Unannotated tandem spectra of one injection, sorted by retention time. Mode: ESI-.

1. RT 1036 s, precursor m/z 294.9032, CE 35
173.9950/9, 108.9007/11,
69.0391/10, 59.0135/100

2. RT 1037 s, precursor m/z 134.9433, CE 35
117.8902/42, 115.0833/43,
61.8964/41, 59.0134/100

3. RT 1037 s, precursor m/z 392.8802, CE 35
360.3959/24, 320.3139/22,
156.9900/44, 59.0133/100

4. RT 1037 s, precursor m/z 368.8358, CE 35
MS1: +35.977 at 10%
299.1767/57, 234.0856/55,
132.9460/100, 116.1292/56,
70.0384/52, 59.0134/77

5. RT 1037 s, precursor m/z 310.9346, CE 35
150.0023/40, 149.9899/45,
149.9838/40, 102.9473/31,
59.0134/100, 52.0381/30

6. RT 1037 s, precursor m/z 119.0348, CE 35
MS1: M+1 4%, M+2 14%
59.0135/100

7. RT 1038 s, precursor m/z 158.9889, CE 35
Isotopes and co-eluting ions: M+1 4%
61.0176/5, 60.0168/2,
59.0135/100

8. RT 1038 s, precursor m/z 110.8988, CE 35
93.0401/96, 86.1542/93,
74.0971/88, 68.5043/100,
54.7179/95, 51.1428/99

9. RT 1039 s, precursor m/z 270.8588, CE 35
174.0836/88, 163.8372/78,
143.9471/92, 133.1703/86,
117.8879/84, 113.1259/100,
79.0528/75, 64.0421/89,
59.0134/93

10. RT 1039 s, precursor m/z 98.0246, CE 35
87.5507/86, 82.2861/68,
79.9299/88, 76.1872/90,
74.2675/90, 67.1800/83,
62.9063/85, 56.7038/77,
51.1410/100

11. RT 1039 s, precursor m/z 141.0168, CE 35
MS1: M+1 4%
59.0135/100

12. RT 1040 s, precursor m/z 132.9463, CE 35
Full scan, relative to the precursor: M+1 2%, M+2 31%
89.1320/16, 70.0142/17,
66.5483/16, 65.4670/16,
59.0135/100

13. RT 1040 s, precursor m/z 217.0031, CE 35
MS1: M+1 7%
217.0032/8, 187.9858/7,
177.0953/6, 174.9919/30,
59.0135/100

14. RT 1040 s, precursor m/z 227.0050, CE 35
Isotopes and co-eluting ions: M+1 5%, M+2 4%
166.9831/28, 148.9727/13,
80.0536/4, 59.0135/100

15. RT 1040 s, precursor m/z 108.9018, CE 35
88.0394/88, 77.8973/92,
67.9939/76, 55.9849/100

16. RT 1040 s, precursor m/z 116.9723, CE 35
104.5892/28, 99.7557/28,
89.5844/24, 82.1368/32,
77.2414/23, 73.0289/36,
61.4876/26, 60.3471/23,
59.0133/100, 54.0917/26,
51.5847/25, 51.1221/27

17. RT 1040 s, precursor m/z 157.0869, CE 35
59.0135/100

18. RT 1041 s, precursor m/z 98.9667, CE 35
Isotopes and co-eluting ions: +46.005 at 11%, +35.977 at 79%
86.7931/27, 71.9805/25,
63.8373/25, 62.6657/26,
60.9926/100, 59.0134/30,
53.3539/25

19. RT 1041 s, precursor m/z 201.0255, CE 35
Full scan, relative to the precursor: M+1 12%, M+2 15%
188.9563/12, 187.8364/12,
155.8011/12, 59.0135/100

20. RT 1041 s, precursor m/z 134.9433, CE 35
129.9228/61, 110.8925/50,
59.0133/100

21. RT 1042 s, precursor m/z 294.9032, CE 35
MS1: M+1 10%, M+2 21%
176.0798/9, 77.9868/9,
72.9813/7, 69.0603/8,
67.9091/7, 64.0363/8,
59.0135/100, 55.9222/8,
51.0684/10

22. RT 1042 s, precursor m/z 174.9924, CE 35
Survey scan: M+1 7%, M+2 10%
132.9812/25, 108.7366/20,
100.6585/18, 92.4391/19,
70.5826/16, 69.0706/21,
59.0136/100, 55.5647/18,
51.8795/17, 50.8029/16

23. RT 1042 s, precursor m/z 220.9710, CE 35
166.9832/51, 153.0148/40,
141.8235/35, 78.0156/36,
59.0134/100

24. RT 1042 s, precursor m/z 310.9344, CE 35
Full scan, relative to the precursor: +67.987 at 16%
224.0233/31, 179.7974/31,
141.8817/44, 59.9923/31,
59.0134/100, 52.9253/32

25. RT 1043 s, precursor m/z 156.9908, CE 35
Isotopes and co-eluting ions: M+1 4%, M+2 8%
59.0135/100

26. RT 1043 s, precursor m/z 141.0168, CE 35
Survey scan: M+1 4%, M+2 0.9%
59.0135/100

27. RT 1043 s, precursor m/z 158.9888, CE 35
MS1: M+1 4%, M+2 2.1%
61.0176/5, 60.0168/3,
59.0135/100

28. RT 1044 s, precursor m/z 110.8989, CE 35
91.9055/74, 72.9562/100,
66.0451/79, 66.0258/89

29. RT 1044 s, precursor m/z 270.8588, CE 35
215.8991/96, 198.9403/93,
94.9890/89, 75.9904/100

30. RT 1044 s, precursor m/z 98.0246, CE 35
98.0243/100, 96.2039/61,
94.8203/62, 73.4307/63,
73.1386/80, 67.6482/59,
57.8896/64, 54.9141/69,
53.2457/63, 51.1746/60

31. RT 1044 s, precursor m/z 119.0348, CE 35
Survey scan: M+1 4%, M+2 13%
59.0135/100

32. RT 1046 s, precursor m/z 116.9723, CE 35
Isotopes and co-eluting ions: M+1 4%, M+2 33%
99.9255/40, 89.8790/42,
79.9211/40, 75.9076/38,
73.0291/49, 59.0135/100,
54.9043/40

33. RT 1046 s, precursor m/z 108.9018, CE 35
89.6100/97, 74.0031/100,
58.4871/93, 56.8628/100

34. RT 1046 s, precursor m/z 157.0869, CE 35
59.0135/100

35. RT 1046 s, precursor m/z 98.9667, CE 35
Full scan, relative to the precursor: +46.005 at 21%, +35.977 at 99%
84.0831/24, 70.9223/24,
60.9926/100, 59.0135/41

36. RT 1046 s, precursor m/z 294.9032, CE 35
255.9841/10, 243.2459/11,
212.8508/13, 204.0439/11,
203.2281/9, 62.0628/10,
59.0135/100

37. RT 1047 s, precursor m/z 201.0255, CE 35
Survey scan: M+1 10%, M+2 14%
167.1842/18, 127.8508/19,
77.8937/17, 59.0135/100,
52.9588/17, 52.9553/18,
52.9540/18, 51.0068/16

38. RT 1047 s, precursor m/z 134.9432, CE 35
69.0794/41, 61.9842/45,
59.0134/100, 57.9128/40

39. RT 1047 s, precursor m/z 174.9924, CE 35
96.8777/17, 77.9615/17,
66.0471/14, 65.0210/14,
59.0135/100

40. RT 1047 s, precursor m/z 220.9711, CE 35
166.9836/71, 116.8900/43,
95.0745/38, 59.0134/100

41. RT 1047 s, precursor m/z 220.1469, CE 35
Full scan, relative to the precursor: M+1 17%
220.1470/100, 205.1231/29,
148.0525/36, 125.0847/22,
59.0134/22

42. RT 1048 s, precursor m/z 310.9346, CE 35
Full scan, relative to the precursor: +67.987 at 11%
302.2208/33, 283.1715/35,
150.0049/39, 149.9857/39,
82.9379/33, 59.0134/100

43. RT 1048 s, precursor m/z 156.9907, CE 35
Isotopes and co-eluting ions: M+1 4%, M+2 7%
59.0135/100

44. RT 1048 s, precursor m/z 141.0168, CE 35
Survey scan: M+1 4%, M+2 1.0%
59.0135/100

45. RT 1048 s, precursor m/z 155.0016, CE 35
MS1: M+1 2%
59.0135/100

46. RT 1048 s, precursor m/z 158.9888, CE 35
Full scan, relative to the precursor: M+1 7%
61.0176/7, 60.0168/4,
59.0135/100

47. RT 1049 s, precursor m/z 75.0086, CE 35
75.0083/100, 67.0719/38,
55.3660/32, 54.8781/41,
54.4733/34

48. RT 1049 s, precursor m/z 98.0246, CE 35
96.3947/93, 88.4256/87,
84.7683/98, 82.3779/85,
79.4964/91, 68.5159/90,
55.5629/89, 51.2084/100

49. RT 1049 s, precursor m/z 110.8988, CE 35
101.6221/87, 97.5678/100,
88.6476/98, 81.7548/86,
74.5558/94, 73.8326/84,
73.3706/80, 71.1059/98,
51.1418/86

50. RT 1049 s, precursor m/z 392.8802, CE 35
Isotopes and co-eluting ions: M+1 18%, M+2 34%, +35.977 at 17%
289.7547/34, 243.0971/25,
197.1795/25, 156.9903/33,
147.0310/27, 142.9161/26,
115.0004/28, 83.9135/26,
63.0933/27, 59.0133/100

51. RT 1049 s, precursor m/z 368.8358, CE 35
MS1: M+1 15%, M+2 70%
243.7270/69, 176.0721/98,
166.9515/86, 116.9720/100,
59.0134/85

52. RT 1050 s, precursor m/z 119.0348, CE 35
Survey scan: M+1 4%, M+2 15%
59.0135/100

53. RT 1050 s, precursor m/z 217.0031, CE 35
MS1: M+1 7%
174.9920/19, 174.7720/6,
113.5472/5, 73.6148/5,
65.0421/5, 60.5982/5,
59.0135/100, 51.4727/5

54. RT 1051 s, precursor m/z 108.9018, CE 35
107.3112/100, 100.8420/90,
88.7539/95, 82.2149/83,
74.2648/85, 65.2174/89,
63.4775/84, 53.2491/78,
53.2425/82, 52.8955/83,
51.9974/80, 51.6890/81,
51.0256/67

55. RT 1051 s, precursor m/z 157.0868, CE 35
59.0135/100

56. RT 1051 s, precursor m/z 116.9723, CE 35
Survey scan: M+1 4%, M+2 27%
84.0399/39, 75.0083/70,
74.9981/42, 73.0289/62,
59.0134/100, 56.9659/36

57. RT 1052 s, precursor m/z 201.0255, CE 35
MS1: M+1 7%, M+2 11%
103.8270/15, 94.9620/14,
90.6180/13, 89.2445/13,
85.4780/12, 65.5555/13,
63.8350/14, 59.5302/13,
59.0135/100, 57.7738/15

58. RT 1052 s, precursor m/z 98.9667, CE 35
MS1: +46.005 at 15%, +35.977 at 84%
94.3887/20, 93.3548/22,
88.9610/19, 87.1451/22,
81.0437/19, 73.1200/27,
60.9926/100

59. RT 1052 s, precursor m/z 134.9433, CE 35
119.0367/45, 104.9205/46,
59.0134/100, 52.9720/47

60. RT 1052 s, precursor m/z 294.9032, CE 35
70.9299/8, 68.9647/8,
62.8863/9, 59.0135/100,
51.9576/10

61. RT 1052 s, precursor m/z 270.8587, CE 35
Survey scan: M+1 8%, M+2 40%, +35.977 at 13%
239.1325/81, 200.1194/99,
154.0027/91, 141.9560/100,
64.9005/96, 53.9448/85

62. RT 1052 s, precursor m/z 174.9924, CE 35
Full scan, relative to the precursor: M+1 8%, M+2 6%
114.0736/16, 97.9019/18,
69.9105/16, 59.0135/100,
55.0647/17

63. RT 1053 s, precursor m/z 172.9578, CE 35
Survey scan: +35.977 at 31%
154.9468/100, 153.0750/61,
149.9926/41, 64.0803/38,
60.0293/36

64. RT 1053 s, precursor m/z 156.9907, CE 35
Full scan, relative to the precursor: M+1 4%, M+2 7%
59.0135/100

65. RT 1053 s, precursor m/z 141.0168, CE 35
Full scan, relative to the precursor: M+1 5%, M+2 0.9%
59.0135/100

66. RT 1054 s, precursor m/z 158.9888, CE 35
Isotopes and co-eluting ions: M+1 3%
61.0177/4, 60.0168/3,
59.0135/100

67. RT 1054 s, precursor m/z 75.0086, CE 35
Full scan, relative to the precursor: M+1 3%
75.0082/100, 57.7965/37,
53.2866/33, 50.1447/26,
50.1434/28

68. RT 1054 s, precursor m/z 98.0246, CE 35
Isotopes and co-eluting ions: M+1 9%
79.8686/55, 69.9909/56,
66.9279/60, 60.9926/100

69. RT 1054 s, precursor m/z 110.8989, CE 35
89.0758/100, 72.9892/92,
66.0707/90

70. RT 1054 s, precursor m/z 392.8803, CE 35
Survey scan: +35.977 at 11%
346.0637/27, 323.8689/32,
296.9420/23, 256.7862/22,
209.0990/24, 156.9903/37,
120.9014/24, 59.0133/100

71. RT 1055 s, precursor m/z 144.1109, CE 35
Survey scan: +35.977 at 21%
140.8264/75, 116.8949/100,
75.9837/75, 61.9877/97,
59.0134/87

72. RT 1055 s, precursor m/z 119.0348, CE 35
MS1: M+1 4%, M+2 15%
59.0135/100

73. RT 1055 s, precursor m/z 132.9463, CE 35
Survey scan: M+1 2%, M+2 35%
123.3527/19, 111.2783/19,
89.9341/19, 75.6940/18,
70.9520/16, 59.0135/100,
56.6626/19, 54.2623/20

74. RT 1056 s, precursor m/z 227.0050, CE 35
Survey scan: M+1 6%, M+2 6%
166.9833/18, 148.9725/14,
59.0135/100

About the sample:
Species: Vibrio cholerae
Mass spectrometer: Thermo Fusion Orbitrap
Material: bacterial cells
Strain: N16961 background
Method: hilic neg
Run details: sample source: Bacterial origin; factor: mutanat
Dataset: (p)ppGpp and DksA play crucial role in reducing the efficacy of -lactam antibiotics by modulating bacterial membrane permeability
